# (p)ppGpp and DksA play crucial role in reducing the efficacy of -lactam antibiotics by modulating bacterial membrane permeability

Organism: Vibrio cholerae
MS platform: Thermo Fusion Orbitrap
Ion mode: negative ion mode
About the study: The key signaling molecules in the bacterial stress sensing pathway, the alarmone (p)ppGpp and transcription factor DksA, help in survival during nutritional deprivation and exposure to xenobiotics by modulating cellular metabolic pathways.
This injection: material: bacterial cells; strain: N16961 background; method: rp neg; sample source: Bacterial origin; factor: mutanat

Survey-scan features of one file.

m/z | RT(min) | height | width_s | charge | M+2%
431.0336 | 1.20 | 1.7e4 | 14 | - | -
445.9816 | 1.20 | 1.6e4 | 14 | - | -
482.0310 | 1.20 | 1.5e4 | 14 | - | -
149.0454 | 1.20 | 1.4e4 | 7 | - | -
693.1194 | 1.20 | 1.4e4 | 12 | - | -
151.0390 | 1.20 | 1.2e4 | 7 | - | -
444.0329 | 1.20 | 1.0e4 | 14 | - | -
512.9604 | 1.20 | 9.7e3 | 18 | - | -
294.9648 | 1.20 | 8.8e3 | 7 | - | -
283.0550 | 1.20 | 7.2e3 | 11 | - | -
410.0275 | 1.20 | 6.6e3 | 48 | - | -
447.9812 | 1.20 | 5.9e3 | 11 | - | -
476.0139 | 1.20 | 5.1e3 | 14 | - | -
434.9443 | 1.20 | 4.9e3 | 9 | - | -
149.0242 | 1.20 | 4.3e3 | 46 | - | -
444.0237 | 1.20 | 3.9e3 | 12 | - | -
486.9837 | 1.20 | 3.5e3 | 9 | - | -
113.9261 | 1.20 | 2.9e3 | 11 | - | -
257.0435 | 1.23 | 3.3e4 | 9 | - | -
404.0146 | 1.23 | 2.3e4 | 16 | - | -
98.9557 | 1.23 | 1.1e4 | 119 | - | -
284.0625 | 1.23 | 1.0e4 | 9 | - | -
259.0405 | 1.23 | 8.3e3 | 7 | - | -
114.0195 | 1.23 | 8.3e3 | 37 | - | -
185.0567 | 1.23 | 6.6e3 | 11 | - | -
472.0020 | 1.23 | 5.2e3 | 11 | - | -
178.9489 | 1.23 | 4.4e3 | 14 | - | -
223.9181 | 1.26 | 2.8e4 | 9 | - | -
188.9492 | 1.26 | 2.5e4 | 7 | - | -
204.9935 | 1.26 | 2.4e4 | 9 | - | -
218.9824 | 1.26 | 2.3e4 | 7 | - | -
189.9570 | 1.26 | 1.8e4 | 7 | - | -
229.9525 | 1.26 | 1.7e4 | 9 | - | -
190.9496 | 1.26 | 1.6e4 | 7 | - | -
301.9345 | 1.26 | 1.4e4 | 12 | - | -
224.9993 | 1.26 | 1.4e4 | 7 | - | -
176.9983 | 1.26 | 1.2e4 | 14 | - | -
189.0404 | 1.26 | 9.8e3 | 16 | - | -
346.0108 | 1.26 | 6.0e3 | 9 | - | -
350.8744 | 1.26 | 5.9e3 | 7 | - | -
101.9336 | 1.26 | 3.0e3 | 18 | - | -
283.9294 | 1.29 | 2.1e4 | 7 | - | -
90.9926 | 1.29 | 1.7e4 | 27 | - | -
99.9256 | 1.29 | 1.5e4 | 81 | - | -
216.0708 | 1.29 | 8.7e3 | 14 | - | -
369.9218 | 1.29 | 8.3e3 | 9 | - | -
209.9354 | 1.29 | 6.9e3 | 28 | - | -
159.8600 | 1.29 | 5.8e3 | 7 | - | -
144.9432 | 1.29 | 5.6e3 | 101 | - | -
276.9885 | 1.29 | 4.1e3 | 9 | - | -
191.9309 | 1.29 | 3.5e3 | 30 | - | -
156.8947 | 1.29 | 3.4e3 | 25 | - | -
114.9339 | 1.32 | 3.1e4 | 140 | - | -
234.0621 | 1.32 | 2.0e4 | 14 | - | -
328.0587 | 1.32 | 1.8e4 | 12 | - | -
439.0965 | 1.32 | 1.4e4 | 19 | - | -
103.9200 | 1.32 | 1.3e4 | 186 | - | -
148.0436 | 1.32 | 1.2e4 | 7 | - | -
145.9416 | 1.32 | 8.0e3 | 71 | - | -
163.9287 | 1.32 | 5.6e3 | 110 | - | -
324.8589 | 1.32 | 3.4e3 | 18 | - | -
137.0355 | 1.35 | 2.9e4 | 14 | - | -
134.8647 | 1.35 | 2.2e4 | 46 | - | -
325.0891 | 1.35 | 2.1e4 | 11 | - | -
118.0508 | 1.35 | 1.6e4 | 12 | - | -
134.8660 | 1.35 | 1.3e4 | 48 | - | -
141.8679 | 1.35 | 9.2e3 | 30 | - | -
218.0671 | 1.35 | 8.1e3 | 12 | - | -
240.0490 | 1.35 | 7.2e3 | 9 | - | -
282.8803 | 1.35 | 3.0e3 | 14 | - | -
181.9377 | 1.35 | 2.9e3 | 16 | - | -
308.0989 | 1.38 | 2.2e4 | 12 | - | -
267.9552 | 1.38 | 1.7e4 | 7 | - | -
294.8923 | 1.38 | 1.6e4 | 7 | - | -
384.0330 | 1.38 | 1.1e4 | 12 | - | -
256.0045 | 1.38 | 1.1e4 | 7 | - | -
308.9584 | 1.38 | 8.5e3 | 7 | - | -
162.8933 | 1.38 | 6.8e3 | 117 | - | -
170.8332 | 1.38 | 6.5e3 | 44 | - | -
166.0509 | 1.38 | 6.0e3 | 11 | - | -
244.8847 | 1.38 | 5.4e3 | 96 | - | -
313.9344 | 1.38 | 4.7e3 | 7 | - | -
342.8776 | 1.41 | 3.3e4 | 7 | - | -
215.0174 | 1.41 | 3.1e4 | 9 | - | -
292.8952 | 1.41 | 2.7e4 | 7 | - | -
179.9833 | 1.41 | 2.4e4 | 7 | - | -
194.9243 | 1.41 | 2.4e4 | 76 | - | -
344.8747 | 1.41 | 2.2e4 | 7 | - | -
163.9413 | 1.41 | 2.1e4 | 166 | - | -
267.0390 | 1.41 | 2.0e4 | 7 | - | -
284.9579 | 1.41 | 2.0e4 | 7 | - | -
205.9359 | 1.41 | 1.9e4 | 181 | - | -
257.9998 | 1.41 | 1.6e4 | 7 | - | -
197.8898 | 1.41 | 1.6e4 | 53 | - | -
232.0076 | 1.41 | 1.5e4 | 9 | - | -
236.9993 | 1.41 | 1.5e4 | 9 | - | -
251.9828 | 1.41 | 1.5e4 | 7 | - | -
269.9556 | 1.41 | 1.3e4 | 7 | - | -
169.0117 | 1.41 | 1.3e4 | 27 | - | -
232.9319 | 1.41 | 1.3e4 | 200 | - | -
143.9353 | 1.41 | 1.3e4 | 184 | - | -
232.8587 | 1.41 | 1.1e4 | 51 | - | -
303.9360 | 1.41 | 1.1e4 | 7 | - | -
352.9065 | 1.41 | 9.4e3 | 7 | - | -
136.8630 | 1.41 | 9.3e3 | 30 | - | -
286.8606 | 1.41 | 9.1e3 | 7 | - | -
246.9550 | 1.41 | 8.8e3 | 9 | - | -
204.9886 | 1.41 | 7.6e3 | 9 | - | -
153.8999 | 1.41 | 6.3e3 | 25 | - | -
269.9065 | 1.41 | 5.2e3 | 46 | - | -
186.8976 | 1.44 | 7.6e3 | 28 | - | -
146.9340 | 1.44 | 5.5e3 | 64 | - | -
195.8552 | 1.44 | 5.2e3 | 21 | - | -
165.9291 | 1.44 | 4.1e3 | 21 | - | -
245.9470 | 1.47 | 3.3e4 | 18 | - | -
85.0293 | 1.47 | 8.0e3 | 32 | - | -
201.9570 | 1.47 | 5.7e3 | 9 | - | -
278.8534 | 1.47 | 5.7e3 | 27 | - | -
320.8865 | 1.47 | 5.3e3 | 41 | - | -
199.8869 | 1.47 | 4.6e3 | 50 | - | -
230.9824 | 1.47 | 4.0e3 | 9 | - | -
138.8900 | 1.47 | 3.1e3 | 23 | - | -
173.0090 | 1.50 | 1.9e4 | 9 | - | -
282.8413 | 1.50 | 1.3e4 | 19 | - | -
203.1037 | 1.50 | 1.2e4 | 12 | - | -
290.9451 | 1.50 | 9.1e3 | 11 | - | -
488.8289 | 1.50 | 6.5e3 | 60 | - | -
184.9547 | 1.50 | 5.9e3 | 12 | - | -
260.9835 | 1.50 | 5.6e3 | 12 | - | -
220.8731 | 1.50 | 4.4e3 | 16 | - | -
212.8846 | 1.50 | 4.2e3 | 18 | - | -
166.9750 | 1.50 | 3.1e3 | 9 | - | -
189.8614 | 1.50 | 3.0e3 | 46 | - | -
144.9233 | 1.53 | 2.0e4 | 108 | - | -
156.0301 | 1.53 | 1.5e4 | 12 | - | -
348.8593 | 1.53 | 1.5e4 | 78 | - | -
261.8511 | 1.53 | 1.3e4 | 74 | - | -
236.9266 | 1.53 | 1.3e4 | 191 | - | -
218.8758 | 1.53 | 7.5e3 | 19 | - | -
348.9767 | 1.53 | 7.3e3 | 12 | - | -
148.9389 | 1.53 | 7.2e3 | 74 | - | -
277.1519 | 1.53 | 5.5e3 | 16 | - | -
311.8520 | 1.53 | 5.3e3 | 64 | - | -
160.8926 | 1.53 | 4.9e3 | 181 | - | -
457.9404 | 1.53 | 4.4e3 | 7 | - | -
194.8557 | 1.53 | 4.3e3 | 27 | - | -
392.8685 | 1.53 | 3.7e3 | 7 | - | -
172.8301 | 1.53 | 3.6e3 | 41 | - | -
357.9243 | 1.56 | 3.1e4 | 14 | - | -
243.0624 | 1.56 | 2.8e4 | 14 | - | -
213.0017 | 1.56 | 2.1e4 | 14 | - | -
241.8991 | 1.56 | 1.9e4 | 62 | - | -
199.9414 | 1.56 | 1.5e4 | 11 | - | -
287.9416 | 1.56 | 1.3e4 | 12 | - | -
171.0298 | 1.56 | 1.2e4 | 25 | - | -
167.0210 | 1.56 | 9.4e3 | 11 | - | -
232.9885 | 1.56 | 8.7e3 | 11 | - | -
224.9088 | 1.56 | 8.0e3 | 28 | - | -
312.9269 | 1.56 | 7.7e3 | 11 | - | -
374.9145 | 1.56 | 7.1e3 | 12 | - | -
229.9372 | 1.56 | 6.7e3 | 69 | - | -
425.9118 | 1.56 | 6.7e3 | 11 | - | -
267.9291 | 1.56 | 6.5e3 | 11 | - | -
285.9424 | 1.56 | 6.3e3 | 11 | - | -
197.8522 | 1.56 | 6.1e3 | 11 | - | -
405.0290 | 1.56 | 6.1e3 | 11 | - | -
377.8441 | 1.56 | 5.6e3 | 44 | - | -
178.9490 | 1.56 | 4.4e3 | 25 | - | -
159.8867 | 1.56 | 4.4e3 | 34 | - | -
297.8274 | 1.56 | 4.3e3 | 35 | - | -
443.8311 | 1.56 | 4.1e3 | 30 | - | -
150.9343 | 1.56 | 3.9e3 | 14 | - | -
141.0556 | 1.56 | 3.9e3 | 23 | - | -
366.8699 | 1.56 | 3.8e3 | 39 | - | -
179.8418 | 1.56 | 3.6e3 | 35 | - | -
280.9893 | 1.59 | 2.3e4 | 16 | - | -
113.0242 | 1.59 | 2.2e4 | 23 | - | -
275.9975 | 1.59 | 1.8e4 | 14 | - | -
279.9080 | 1.59 | 1.7e4 | 14 | - | -
248.9785 | 1.59 | 1.4e4 | 14 | - | -
284.0625 | 1.59 | 1.1e4 | 11 | - | -
297.9795 | 1.59 | 1.1e4 | 12 | - | -
273.1207 | 1.59 | 8.9e3 | 19 | - | -
319.9838 | 1.59 | 8.5e3 | 11 | - | -
274.9723 | 1.59 | 8.5e3 | 14 | - | -
292.9452 | 1.59 | 8.1e3 | 11 | - | -
182.9193 | 1.59 | 8.0e3 | 46 | - | -
261.9420 | 1.59 | 7.5e3 | 12 | - | -
363.0350 | 1.59 | 7.4e3 | 25 | - | -
270.9605 | 1.59 | 7.2e3 | 11 | - | -
379.9064 | 1.59 | 7.1e3 | 12 | - | -
434.8593 | 1.59 | 7.0e3 | 11 | - | -
237.9078 | 1.59 | 5.9e3 | 165 | - | -
173.5508 | 1.59 | 5.9e3 | 12 | - | -
250.9756 | 1.59 | 5.4e3 | 11 | - | -
213.8831 | 1.59 | 5.1e3 | 51 | - | -
250.1329 | 1.59 | 5.0e3 | 14 | - | -
106.9435 | 1.59 | 4.6e3 | 133 | - | -
159.8937 | 1.59 | 4.1e3 | 120 | - | -
157.9670 | 1.59 | 4.0e3 | 9 | - | -
385.8679 | 1.59 | 2.8e3 | 18 | - | -
161.0454 | 1.62 | 3.0e4 | 12 | - | -
257.0435 | 1.62 | 2.3e4 | 11 | - | -
216.8804 | 1.62 | 2.1e4 | 28 | - | -
226.9093 | 1.62 | 1.8e4 | 51 | - | -
260.1617 | 1.62 | 1.7e4 | 16 | - | -
260.9165 | 1.62 | 1.5e4 | 73 | - | -
187.8735 | 1.62 | 1.4e4 | 50 | - | -
149.0454 | 1.62 | 1.2e4 | 11 | - | -
164.9474 | 1.62 | 1.1e4 | 80 | - | -
228.9047 | 1.62 | 7.1e3 | 53 | - | -
281.9052 | 1.62 | 5.6e3 | 11 | - | -
203.8444 | 1.62 | 5.6e3 | 46 | - | -
350.8584 | 1.62 | 5.1e3 | 66 | - | -
163.9135 | 1.62 | 4.8e3 | 39 | - | -
327.8594 | 1.62 | 4.2e3 | 42 | - | -
161.8756 | 1.62 | 4.0e3 | 60 | - | -
161.9620 | 1.62 | 3.8e3 | 9 | - | -
90.9525 | 1.62 | 3.1e3 | 14 | - | -
288.9874 | 1.62 | 2.8e3 | 11 | - | -
198.9364 | 1.65 | 1.3e4 | 143 | - | -
129.9362 | 1.65 | 1.3e4 | 53 | - | -
143.0348 | 1.65 | 8.9e3 | 48 | - | -
247.8925 | 1.65 | 8.1e3 | 14 | - | -
91.2349 | 1.65 | 8.0e3 | 21 | - | -
213.8732 | 1.65 | 7.0e3 | 71 | - | -
143.8650 | 1.65 | 6.1e3 | 120 | - | -
238.9318 | 1.65 | 5.8e3 | 74 | - | -
259.0405 | 1.65 | 5.3e3 | 9 | - | -
177.8447 | 1.65 | 4.9e3 | 32 | - | -
263.8557 | 1.65 | 4.7e3 | 16 | - | -
186.9339 | 1.65 | 4.6e3 | 18 | - | -
263.9571 | 1.65 | 4.6e3 | 11 | - | -
291.8837 | 1.65 | 4.2e3 | 39 | - | -
236.9296 | 1.67 | 2.4e4 | 204 | - | -
242.8876 | 1.67 | 1.3e4 | 37 | - | -
173.9261 | 1.67 | 1.3e4 | 60 | - | -
356.8308 | 1.67 | 1.2e4 | 58 | - | -
161.8498 | 1.67 | 1.2e4 | 50 | - | -
262.9119 | 1.67 | 8.1e3 | 78 | - | -
309.8702 | 1.67 | 3.7e3 | 16 | - | -
192.9589 | 1.67 | 3.6e3 | 12 | - | -
173.0090 | 1.70 | 2.8e4 | 7 | - | -
150.9827 | 1.70 | 1.8e4 | 55 | - | -
189.9315 | 1.70 | 1.3e4 | 76 | - | -
213.0129 | 1.70 | 1.2e4 | 11 | - | -
231.8714 | 1.70 | 1.2e4 | 50 | - | -
234.8559 | 1.70 | 1.0e4 | 35 | - | -
372.0703 | 1.70 | 8.7e3 | 18 | - | -
365.8840 | 1.70 | 7.5e3 | 69 | - | -
178.0734 | 1.70 | 5.5e3 | 11 | - | -
290.8741 | 1.70 | 5.3e3 | 9 | - | -
183.9131 | 1.70 | 5.1e3 | 11 | - | -
307.8959 | 1.70 | 4.4e3 | 55 | - | -
329.8386 | 1.70 | 3.9e3 | 30 | - | -
164.8954 | 1.70 | 3.4e3 | 34 | - | -
211.8309 | 1.70 | 2.9e3 | 11 | - | -
352.8538 | 1.73 | 3.3e4 | 154 | - | -
220.0088 | 1.73 | 1.4e4 | 9 | - | -
136.0281 | 1.73 | 1.4e4 | 9 | - | -
279.9538 | 1.73 | 1.4e4 | 9 | - | -
277.8769 | 1.73 | 9.7e3 | 51 | - | -
181.0366 | 1.73 | 9.5e3 | 9 | - | -
101.9408 | 1.73 | 9.4e3 | 149 | - | -
260.9774 | 1.73 | 8.4e3 | 7 | - | -
302.8989 | 1.73 | 8.2e3 | 55 | - | -
210.9497 | 1.73 | 7.7e3 | 58 | - | -
246.8645 | 1.73 | 7.1e3 | 44 | - | -
192.9898 | 1.73 | 6.9e3 | 7 | - | -
214.8926 | 1.73 | 5.5e3 | 64 | - | -
171.1026 | 1.73 | 4.6e3 | 55 | - | -
274.0571 | 1.73 | 4.3e3 | 19 | - | -
233.9470 | 1.73 | 4.3e3 | 12 | - | -
511.7926 | 1.73 | 4.0e3 | 27 | - | -
327.8774 | 1.73 | 3.9e3 | 25 | - | -
311.0863 | 1.73 | 3.4e3 | 11 | - | -
229.8743 | 1.76 | 3.2e4 | 53 | - | -
196.0227 | 1.76 | 3.1e4 | 12 | - | -
179.9362 | 1.76 | 2.7e4 | 166 | - | -
271.0063 | 1.76 | 2.4e4 | 9 | - | -
228.9603 | 1.76 | 2.3e4 | 28 | - | -
148.9187 | 1.76 | 1.7e4 | 78 | - | -
272.9579 | 1.76 | 1.2e4 | 11 | - | -
347.9413 | 1.76 | 1.1e4 | 11 | - | -
323.9004 | 1.76 | 1.0e4 | 60 | - | -
185.9939 | 1.76 | 7.3e3 | 7 | - | -
325.9593 | 1.76 | 7.0e3 | 9 | - | -
394.8910 | 1.76 | 6.2e3 | 42 | - | -
190.8883 | 1.76 | 5.1e3 | 19 | - | -
277.9677 | 1.76 | 5.0e3 | 7 | - | -
330.8994 | 1.76 | 4.2e3 | 27 | - | -
324.8588 | 1.76 | 4.1e3 | 25 | - | -
267.8481 | 1.79 | 3.1e4 | 51 | - | -
243.0987 | 1.79 | 3.0e4 | 19 | - | -
275.8799 | 1.79 | 2.7e4 | 51 | - | -
219.8627 | 1.79 | 1.1e4 | 32 | - | -
237.9304 | 1.79 | 1.1e4 | 196 | - | -
269.8452 | 1.79 | 7.4e3 | 51 | - | -
288.8770 | 1.79 | 6.3e3 | 9 | - | -
266.8508 | 1.79 | 4.6e3 | 25 | - | -
292.8703 | 1.79 | 4.6e3 | 23 | - | -
88.0120 | 1.79 | 4.0e3 | 23 | - | -
288.1203 | 1.82 | 1.2e4 | 12 | - | -
91.0115 | 1.82 | 1.2e4 | 27 | - | -
320.8645 | 1.82 | 7.5e3 | 73 | - | -
369.8440 | 1.82 | 6.7e3 | 50 | - | -
375.8436 | 1.82 | 6.1e3 | 44 | - | -
231.9436 | 1.82 | 5.7e3 | 23 | - | -
177.0404 | 1.82 | 5.7e3 | 51 | - | -
343.8674 | 1.82 | 4.7e3 | 46 | - | -
160.0614 | 1.85 | 2.9e4 | 11 | - | -
115.0147 | 1.85 | 6.6e3 | 65 | - | -
556.8156 | 1.85 | 3.4e3 | 7 | - | -
165.8943 | 1.85 | 3.3e3 | 19 | - | -
209.0043 | 1.85 | 3.1e3 | 18 | - | -
116.0351 | 1.88 | 3.0e4 | 41 | - | -
161.0091 | 1.88 | 1.8e4 | 11 | - | -
296.9148 | 1.88 | 1.6e4 | 9 | - | -
90.9929 | 1.88 | 1.3e4 | 12 | - | -
136.8629 | 1.88 | 1.0e4 | 11 | - | -
295.9049 | 1.88 | 8.1e3 | 57 | - | -
240.9027 | 1.88 | 7.3e3 | 143 | - | -
90.7730 | 1.88 | 6.6e3 | 71 | - | -
326.9608 | 1.88 | 6.5e3 | 11 | - | -
267.8954 | 1.88 | 6.1e3 | 7 | - | -
91.2349 | 1.88 | 6.0e3 | 14 | - | -
262.9346 | 1.88 | 6.0e3 | 7 | - | -
377.8962 | 1.88 | 5.5e3 | 7 | - | -
289.9508 | 1.88 | 4.7e3 | 7 | - | -
225.9267 | 1.88 | 4.2e3 | 27 | - | -
156.8947 | 1.88 | 4.0e3 | 21 | - | -
247.8849 | 1.88 | 3.9e3 | 30 | - | -
212.8846 | 1.88 | 3.9e3 | 12 | - | -
275.8453 | 1.91 | 2.9e4 | 9 | - | -
277.9368 | 1.91 | 2.7e4 | 11 | - | -
172.9622 | 1.91 | 2.7e4 | 11 | - | -
277.8424 | 1.91 | 2.6e4 | 9 | - | -
327.9138 | 1.91 | 2.1e4 | 9 | - | -
250.9787 | 1.91 | 2.1e4 | 11 | - | -
252.9968 | 1.91 | 2.1e4 | 7 | - | -
335.8566 | 1.91 | 2.0e4 | 11 | - | -
91.0144 | 1.91 | 1.6e4 | 30 | - | -
231.0147 | 1.91 | 1.4e4 | 7 | - | -
337.8537 | 1.91 | 1.4e4 | 7 | - | -
159.0298 | 1.91 | 1.4e4 | 18 | - | -
285.8740 | 1.91 | 1.1e4 | 7 | - | -
244.9617 | 1.91 | 1.1e4 | 11 | - | -
276.9784 | 1.91 | 9.9e3 | 7 | - | -
287.8713 | 1.91 | 9.7e3 | 9 | - | -
279.8395 | 1.91 | 9.4e3 | 9 | - | -
214.9286 | 1.91 | 8.0e3 | 11 | - | -
133.0505 | 1.91 | 7.9e3 | 25 | - | -
322.9219 | 1.91 | 6.3e3 | 9 | - | -
260.9341 | 1.91 | 5.4e3 | 9 | - | -
373.9192 | 1.91 | 5.0e3 | 7 | - | -
231.0987 | 1.91 | 4.9e3 | 14 | - | -
390.9095 | 1.91 | 4.9e3 | 7 | - | -
376.8536 | 1.91 | 4.4e3 | 7 | - | -
291.8652 | 1.91 | 3.6e3 | 18 | - | -
170.9437 | 1.91 | 3.4e3 | 19 | - | -
168.8869 | 1.91 | 3.3e3 | 9 | - | -
267.9091 | 1.91 | 2.9e3 | 23 | - | -
243.9562 | 1.91 | 2.8e3 | 16 | - | -
248.9834 | 1.94 | 1.1e4 | 11 | - | -
223.9629 | 1.94 | 7.4e3 | 64 | - | -
204.9731 | 1.94 | 5.9e3 | 9 | - | -
254.9216 | 1.94 | 5.7e3 | 7 | - | -
270.9654 | 1.94 | 4.3e3 | 9 | - | -
199.8902 | 1.94 | 3.6e3 | 19 | - | -
173.1182 | 1.94 | 3.3e3 | 18 | - | -
335.8911 | 1.97 | 1.9e4 | 53 | - | -
342.8250 | 1.97 | 4.8e3 | 18 | - | -
172.0978 | 1.97 | 4.6e3 | 23 | - | -
437.8316 | 1.97 | 4.4e3 | 11 | - | -
250.9210 | 1.97 | 4.2e3 | 44 | - | -
132.8677 | 2.00 | 3.4e4 | 112 | - | -
307.8562 | 2.00 | 1.7e4 | 69 | - | -
353.8962 | 2.00 | 1.6e4 | 51 | - | -
209.9191 | 2.00 | 1.3e4 | 67 | - | -
208.9345 | 2.00 | 1.1e4 | 16 | - | -
195.9679 | 2.00 | 9.9e3 | 170 | - | -
119.9074 | 2.00 | 8.8e3 | 53 | - | -
297.9006 | 2.00 | 6.8e3 | 32 | - | -
135.0311 | 2.00 | 6.8e3 | 12 | - | -
289.8857 | 2.00 | 6.1e3 | 62 | - | -
370.8862 | 2.00 | 5.4e3 | 34 | - | -
421.8837 | 2.00 | 5.1e3 | 42 | - | -
183.9131 | 2.00 | 3.9e3 | 9 | - | -
263.9556 | 2.00 | 3.8e3 | 11 | - | -
248.0777 | 2.00 | 3.4e3 | 9 | - | -
137.0355 | 2.03 | 1.6e4 | 12 | - | -
398.0486 | 2.03 | 9.7e3 | 16 | - | -
439.8886 | 2.03 | 6.7e3 | 30 | - | -
189.0404 | 2.03 | 6.1e3 | 7 | - | -
391.8879 | 2.03 | 4.5e3 | 51 | - | -
403.8786 | 2.03 | 4.2e3 | 35 | - | -
178.9489 | 2.03 | 4.0e3 | 9 | - | -
361.8725 | 2.03 | 3.8e3 | 25 | - | -
363.8930 | 2.03 | 3.6e3 | 37 | - | -
199.0976 | 2.03 | 3.5e3 | 42 | - | -
